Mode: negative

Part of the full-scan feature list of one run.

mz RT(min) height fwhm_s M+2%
155.862 12.09 5.1e0 4 -
100.931 12.10 3.1e1 12 -
265.148 12.10 1.4e1 4 -
311.161 12.11 1.9e1 5 -
486.286 12.11 1.0e1 5 -
101.936 12.11 9.1e0 5 -
132.904 12.11 5.1e0 5 -
168.839 12.13 1.7e1 12 -
110.941 12.13 3.0e0 4 -
127.868 12.15 1.9e1 6 -
743.474 12.15 9.1e0 8 -
146.935 12.15 8.9e0 5 -
162.839 12.16 2.9e1 12 -
199.806 12.16 1.7e1 7 -
136.891 12.16 1.3e1 5 -
114.932 12.17 1.2e1 13 -
205.838 12.17 8.3e0 11 -
118.991 12.17 6.1e0 4 -
344.860 12.17 3.0e0 6 -
117.925 12.18 2.7e1 9 -
114.937 12.18 1.1e1 6 -
127.872 12.19 1.5e1 5 -
100.935 12.19 3.5e1 6 -
206.975 12.19 1.8e1 7 -
172.827 12.19 1.8e1 4 -
102.945 12.19 1.4e1 4 -
170.831 12.20 2.8e1 11 -
146.944 12.20 6.7e0 6 -
177.851 12.20 6.1e0 6 -
134.891 12.21 3.1e1 12 -
195.811 12.21 2.5e1 5 -
197.810 12.22 3.3e1 10 -
163.870 12.23 7.7e0 3 -
178.980 12.24 8.1e0 4 -
112.982 12.24 1.1e1 3 -
146.922 12.24 4.6e0 4 -
485.272 12.25 2.8e1 10 -
114.937 12.25 1.1e1 4 -
339.192 12.26 1.0e1 2 -
743.492 12.26 6.1e0 3 -
